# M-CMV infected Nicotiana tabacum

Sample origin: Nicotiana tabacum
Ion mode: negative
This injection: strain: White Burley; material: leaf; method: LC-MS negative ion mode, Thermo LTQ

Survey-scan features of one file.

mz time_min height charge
196.1 6.29 5.4e2 -
144.2 6.29 2.8e3 -
335.1 6.29 1.1e3 -
384.7 6.29 7.5e2 -
672.6 6.29 5.3e2 -
278.5 6.30 1.3e3 -
378.8 6.30 1.1e3 -
507.0 6.30 1.0e3 -
362.2 6.30 7.0e2 -
350.7 6.30 6.4e2 -
367.8 6.30 6.1e2 -
396.9 6.30 5.9e2 -
432.9 6.30 5.7e2 -
484.7 6.31 1.4e3 -
160.2 6.31 1.3e3 -
440.8 6.31 1.3e3 -
417.1 6.31 1.0e3 -
354.7 6.31 5.3e2 -
191.0 6.32 1.1e3 -
220.2 6.32 7.7e2 -
327.1 6.32 5.1e2 -
198.1 6.33 1.6e3 -
250.8 6.34 2.6e3 1
239.0 6.34 7.8e2 -
440.0 6.34 6.7e2 -
392.4 6.34 5.3e2 -
381.1 6.34 5.2e2 -
406.8 6.34 5.0e2 -
317.7 6.34 1.7e3 -
372.0 6.34 1.3e3 -
403.1 6.34 7.1e2 -
316.7 6.34 5.7e2 -
416.6 6.35 5.0e2 -
264.3 6.36 9.7e2 -
252.6 6.36 9.1e2 -
445.7 6.36 5.5e2 -
272.9 6.37 9.4e2 -
352.3 6.37 6.0e2 -
164.1 6.38 4.3e3 -
301.1 6.38 5.3e2 -
328.3 6.38 5.1e2 -
309.2 6.39 6.1e2 -
320.9 6.39 5.1e2 -
194.1 6.39 5.3e2 -
394.9 6.39 5.2e2 -
144.1 6.41 2.3e3 -
346.9 6.41 4.9e2 -
96.2 6.42 3.3e3 -
356.1 6.42 5.8e2 -
244.0 6.42 5.4e2 -
208.1 6.42 5.0e2 -
313.0 6.44 5.1e2 -
206.9 6.44 1.4e3 -
118.1 6.44 1.2e3 -
267.0 6.44 8.1e2 -
236.2 6.44 7.6e2 -
206.2 6.45 7.4e2 -
170.1 6.49 1.3e3 -
162.0 6.49 1.2e3 -
90.2 6.50 2.2e3 -
212.1 6.50 8.0e2 -
192.1 6.50 6.6e2 -
104.1 6.51 2.2e3 -
225.0 6.51 8.4e2 -
210.0 6.51 6.1e2 -
192.9 6.52 1.4e3 -
236.9 6.52 1.1e3 -
278.6 6.52 7.7e2 -
259.0 6.54 5.2e2 -
244.9 6.56 6.4e2 -
236.7 6.56 1.5e3 -
82.5 6.58 9.1e2 -
258.5 6.59 5.8e2 -
317.5 6.61 6.6e2 -
206.7 6.62 1.0e3 -
178.2 6.64 1.3e3 -
222.1 6.69 6.2e2 -
90.3 6.83 2.3e3 -
178.2 7.06 1.4e3 -
90.3 7.16 1.5e3 -
